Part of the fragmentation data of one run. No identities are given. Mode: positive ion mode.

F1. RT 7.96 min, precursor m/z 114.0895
20-100% | 111.0126 114.0900
5-20% | 74.9374 92.9459 100.0035

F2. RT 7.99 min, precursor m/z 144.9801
20-100% | 121.9636 144.9806
5-20% | 85.0448 99.0483 122.9595 131.9548 132.9625 133.9699
0-5% | 86.0510

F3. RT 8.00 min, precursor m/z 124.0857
20-100% | 124.0855
5-20% | 107.0589 117.9419

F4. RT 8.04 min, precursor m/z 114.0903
20-100% | 114.0899
5-20% | 86.0607 96.0445 97.0634 99.0042 102.9438 108.0021 109.0121

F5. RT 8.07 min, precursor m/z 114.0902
20-100% | 74.9367 114.0908
5-20% | 108.0113

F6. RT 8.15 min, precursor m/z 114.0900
20-100% | 99.0036 114.0892
5-20% | 74.9461 94.0580 108.0140

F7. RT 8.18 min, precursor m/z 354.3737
20-100% | 284.2960 354.3741
5-20% | 93.0709 95.0818 113.0390 147.1132 158.9644 175.1478 218.8548 281.1516
0-5% | 80.9437 96.9215 115.0541 116.0622 121.0681 126.0935 184.9788 189.0078 214.8712 285.2977

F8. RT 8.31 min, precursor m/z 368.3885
20-100% | 368.3892
5-20% | 112.1152 144.1351 162.9040 207.1093 326.3425 333.1679
0-5% | 96.0781 102.9507 160.8983 169.0451 182.0995 319.9167 366.1624

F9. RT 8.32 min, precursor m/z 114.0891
20-100% | 114.0919
5-20% | 90.0010 92.9493 108.0100 109.0107 112.0157
0-5% | 79.0536 100.0040

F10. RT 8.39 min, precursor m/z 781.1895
20-100% | 781.1865
5-20% | 223.0627 224.0637 225.0437 285.0085 299.0603 300.0568 301.0615 355.0678 357.0711 371.0998 372.1028 373.1020 430.0872 445.1208 446.1187 447.1225
0-5% | 356.0702 359.0272 361.0284 374.0977 431.0933

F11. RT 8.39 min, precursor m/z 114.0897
20-100% | 114.0897
5-20% | 90.0024 100.0050 108.0072
0-5% | 74.9350

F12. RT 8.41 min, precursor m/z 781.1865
20-100% | 781.1879
5-20% | 223.0627 224.0631 225.0412 299.0627 355.0704 356.0729 357.0763 361.0274 371.1008 372.1050 373.1033 430.0860 431.0853 445.1196 446.1170 447.1229
0-5% | 286.0140 300.0688 360.0207 374.0961 429.0938

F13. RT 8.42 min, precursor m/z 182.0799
20-100% | 182.0783
5-20% | 97.0779 114.0280 123.0962 133.0571 139.0477 139.0852 147.0688 153.1398 155.1137 163.0865 164.0727 165.0652 178.9547
0-5% | 100.9297 102.9456 114.0578 140.0708 147.0888 151.9639 166.1214

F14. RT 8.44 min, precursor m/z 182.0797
20-100% | 182.0817
5-20% | 96.0778 122.0811 124.0514 126.0575 140.0743 144.9167 153.1383 162.0542 164.0453 164.0635 165.1038
0-5% | 171.9696

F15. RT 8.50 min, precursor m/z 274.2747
20-100% | 274.2785
5-20% | 102.0881 113.0707 164.0606 190.0836 213.0621 230.1001 233.1349 238.0549 251.1380 259.1405

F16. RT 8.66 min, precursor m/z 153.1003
20-100% | 153.1014
5-20% | 86.0946 95.0614 110.0531 121.0803 122.0841 123.0942 124.0526 134.9319 135.0537 135.0913

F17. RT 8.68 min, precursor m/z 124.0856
20-100% | 124.0860
0-5% | 82.0600 83.0608 106.0680

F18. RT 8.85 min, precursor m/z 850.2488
20-100% | 223.0634 225.0408 285.0097 299.0601 355.0681 356.0706 359.0275 371.1010 372.0998 373.0970 429.0881 445.1186
5-20% | 207.0313 226.0436 267.0007 281.0501 297.0801 300.0643 357.0660 446.1177 447.1167 505.0989

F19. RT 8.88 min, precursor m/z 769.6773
20-100% | 179.0002 194.9959 197.0094 213.0060 229.0030 769.6790
5-20% | 164.9846 166.9763 180.9816 183.0008 196.9744 198.0133 198.9884 210.9751 210.9993 214.0045 214.9863 215.0096 230.0023 233.0025 247.0147
0-5% | 230.9979

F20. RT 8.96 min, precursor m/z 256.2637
20-100% | 196.1514 256.2629
5-20% | 133.0989 137.0945 174.0642 189.0642 209.0682 212.1022 214.1010 215.1233 219.1457 238.2420

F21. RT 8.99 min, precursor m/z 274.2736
20-100% | 274.2747
0-5% | 79.0524 88.0767 107.0473 117.0721 130.0496 150.1013 165.0603 190.8805 216.1108 230.2421 235.1418 257.1452 259.1463 260.1341

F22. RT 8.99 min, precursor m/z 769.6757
20-100% | 178.9997 180.9786 194.9955 196.9754 197.0093 198.9902 213.0070 214.9839 228.9989 769.6742
5-20% | 137.0085 164.9843 169.0334 180.0005 181.0004 196.0007 210.9909 214.0094 231.0125 233.0008 257.0316 267.0919

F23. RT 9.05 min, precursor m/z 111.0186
20-100% | 88.0021 97.0083 106.0145
5-20% | 78.9981 89.0009 98.0038 100.0120 103.9718
0-5% | 99.0080

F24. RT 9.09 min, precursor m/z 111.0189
20-100% | 88.0043 89.0015 97.0081 106.0129
5-20% | 78.9953 96.0083 98.9617 101.0142 101.9518 108.9255 109.0182

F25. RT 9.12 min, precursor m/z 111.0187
20-100% | 88.0031 97.0093 103.8669 106.0134
5-20% | 98.0053

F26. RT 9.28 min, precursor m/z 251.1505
20-100% | 110.0675 251.1533
5-20% | 81.0303 81.0639 82.9417 135.1109 156.1674 159.1137 164.0623 166.0616 167.1217 175.1459 178.1344 186.0872 193.1024 224.1730 234.1312

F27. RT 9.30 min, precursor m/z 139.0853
20-100% | 139.0869
5-20% | 80.9464 94.0668 109.0728 121.0500 121.0759 124.0613
0-5% | 92.9471

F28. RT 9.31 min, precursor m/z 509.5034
20-100% | 253.2659 254.2473 255.2480 282.2780 299.3015 509.5078
5-20% | 97.1019 113.1251 155.0678 226.2138 256.2661 257.2784 271.2760 272.2805 279.9586 281.2953 283.2876 284.2817 300.3108 310.3192 311.3054 468.9640

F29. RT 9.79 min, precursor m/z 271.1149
20-100% | 228.1321 271.1138
5-20% | 135.0194 153.1063 170.0499 211.1468 224.1478 225.1527 226.0861 250.0834 253.1560 254.2114 254.2445 269.2755

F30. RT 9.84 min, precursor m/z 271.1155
20-100% | 271.1167
5-20% | 98.0592 102.0499 104.9723 142.1211 143.1131 200.0337 203.0469 211.1364 222.9926 225.0755 225.1123 229.2165 234.1448 253.8474 254.2454 255.1420 255.2365 269.2454

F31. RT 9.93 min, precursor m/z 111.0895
20-100% | 88.0042 97.0074 111.0898
5-20% | 106.0126

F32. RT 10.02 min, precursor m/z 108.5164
20-100% | 87.0030 97.0082 98.0082 106.0124
5-20% | 79.9948 83.9966 88.0041 89.9480 92.0203 96.0090 97.0274 99.0045 99.9953 100.0120 105.0151 107.0154
0-5% | 93.9505 96.8816

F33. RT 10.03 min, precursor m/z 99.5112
20-100% | 88.0027 97.0087 98.0062
5-20% | 78.9956 89.0013
0-5% | 74.9349 80.9945 83.9928 91.0024 92.9473 93.0011 93.9976 94.9431 96.0074

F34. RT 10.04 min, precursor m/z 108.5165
20-100% | 87.0023 96.0084 97.0077 98.0125 106.0146
5-20% | 77.9984 86.0040 88.0030 90.9450 95.0121 105.9958
0-5% | 79.9947 82.9940 84.0111 87.0304 87.0898 88.9496 93.0041 98.9982 99.0103

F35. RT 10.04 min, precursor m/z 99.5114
20-100% | 88.0023 97.0085
5-20% | 78.9982 87.0047 89.0005 96.0094 98.0063
0-5% | 74.9205 74.9371 88.0288 92.9470 97.1163

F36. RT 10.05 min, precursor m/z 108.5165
20-100% | 87.0030 96.0084
5-20% | 77.9979 86.0063 95.0105 98.0119 105.0124
0-5% | 77.0001 87.0793 87.1089 88.0031 89.0135 90.9452 97.0086 97.9519 99.0096 106.0145 107.0152

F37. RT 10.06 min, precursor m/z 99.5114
20-100% | 87.0030 88.0031 96.0082 97.0084 98.0057
5-20% | 77.9980 78.9978
0-5% | 74.9369 79.0136 79.9943 83.9995 89.0014 89.9492 90.9486 97.0290 97.1293

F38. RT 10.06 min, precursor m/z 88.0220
20-100% | 74.9959 77.0005 77.9986 85.0030 86.0038

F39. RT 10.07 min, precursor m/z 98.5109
20-100% | 87.0028 96.0080 97.0079
5-20% | 77.9980 88.0029 90.9462
0-5% | 86.0047 87.0949 88.0225 94.9955 95.0149

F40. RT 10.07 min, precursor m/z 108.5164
20-100% | 87.0029 96.0079
5-20% | 77.9982 86.0053 95.0107 105.0128
0-5% | 82.9949 88.0038 90.9459 98.0114 99.0125 99.9459 104.0200

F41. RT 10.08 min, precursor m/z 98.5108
20-100% | 87.0030 96.0080
5-20% | 77.9971 97.0076
0-5% | 82.9943 86.0040 88.0040 88.0210 89.9364 90.9456 95.0107

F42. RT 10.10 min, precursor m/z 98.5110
20-100% | 87.0028 96.0083
5-20% | 77.9980
0-5% | 82.9958 86.0059 87.0643 88.0014 88.0227 90.9454 95.0116 97.0075

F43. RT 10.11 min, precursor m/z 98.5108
20-100% | 87.0027 96.0079
5-20% | 77.9975 97.0081
0-5% | 82.9948 86.0050 88.0042 90.9463 95.0104

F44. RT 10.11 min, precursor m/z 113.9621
20-100% | 90.9461 100.9414 108.9555 113.9623
0-5% | 74.9361 89.9606 90.0034 91.9483 92.9499 99.0067 101.1271 104.0100 106.9471 108.0104 109.0162

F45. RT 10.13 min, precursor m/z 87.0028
20-100% | 77.9960 84.0146 87.0006

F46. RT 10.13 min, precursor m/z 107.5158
20-100% | 86.0051 87.0042 95.0108
5-20% | 81.9967 84.0128 85.0043 90.9441 90.9999 93.0180 98.9497 105.0098
0-5% | 77.9942 88.9330

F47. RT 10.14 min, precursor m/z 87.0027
20-100% | 76.9990 77.9987 87.0032

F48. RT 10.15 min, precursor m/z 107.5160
20-100% | 77.0008 86.0040 87.0004 88.9288 93.0210 95.0102
5-20% | 79.0540 79.9396 80.0932 88.9514 91.0917 95.9882 96.0086 99.0106 99.9483 104.0155
0-5% | 105.0798

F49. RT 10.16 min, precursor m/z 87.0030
20-100% | 86.0035 87.0031
5-20% | 86.1324 87.5014
0-5% | 85.7361 86.4595

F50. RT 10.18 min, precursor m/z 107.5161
20-100% | 86.0052 93.0198 95.0099
5-20% | 77.0000 87.0022 89.9391 97.9512 104.0146
0-5% | 96.0045 97.9344

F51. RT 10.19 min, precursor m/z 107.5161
20-100% | 86.0057 87.0032 93.0174 95.0101
5-20% | 79.0173 88.9316 96.0096 97.9530
0-5% | 84.0167 86.1059 89.9602 89.9928 96.1268 97.0051 98.0158 104.0158

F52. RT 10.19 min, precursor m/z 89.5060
20-100% | 87.0028
5-20% | 77.9967
0-5% | 82.9971 86.0049 88.0041

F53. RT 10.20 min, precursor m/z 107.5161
20-100% | 86.0066 87.0044 95.0099
5-20% | 88.9302 93.0206 99.0076 99.9439

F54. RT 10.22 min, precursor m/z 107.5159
20-100% | 86.0052 95.0105
5-20% | 85.0052 87.0004 88.9323 93.0191 96.0871 106.0124
0-5% | 90.9466 99.0109

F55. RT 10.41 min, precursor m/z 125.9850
20-100% | 84.9604 109.0265 111.9939 115.0258
5-20% | 84.9366 85.0610 108.0530 108.9543 120.9815 123.0428

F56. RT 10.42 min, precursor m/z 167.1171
20-100% | 84.9583 167.1148
5-20% | 102.9683 125.9864 137.1045 139.0840 141.1021 143.0400 143.9974 154.0633
0-5% | 86.9529 106.0100 117.0246 118.0633 120.9781 124.0848 126.9921 133.0719 144.9734 146.9973 149.1092 153.9695

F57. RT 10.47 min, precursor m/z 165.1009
20-100% | 84.9570 147.0916 165.1041
5-20% | 89.9389 101.0064 102.9490 105.0318 107.0457 121.0709 122.0821 123.0921 125.9850 130.0795 132.0230 134.0825 137.1092 139.1203 141.0228 143.9966 149.1054 155.0302 161.9940

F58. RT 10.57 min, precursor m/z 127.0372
20-100% | 127.0384
5-20% | 84.9566 89.9374 102.9444 102.9702 109.0293 118.9656
0-5% | 80.0462 87.0958 103.9429 115.9411

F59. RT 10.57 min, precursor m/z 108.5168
20-100% | 87.0025 96.0086
5-20% | 82.9975
0-5% | 86.0035 94.0123 96.1123 98.9972 99.9493

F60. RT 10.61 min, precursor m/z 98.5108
20-100% | 77.9964 87.0023 96.0088
5-20% | 87.0621 87.9974 90.9460

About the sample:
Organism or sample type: Escherichia coli
Acquired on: maXis 4G
Sample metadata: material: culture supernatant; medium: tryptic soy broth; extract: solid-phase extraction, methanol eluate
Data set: AMG Bloom Attack
Tags: bacteria, cultures, bloom
Accession: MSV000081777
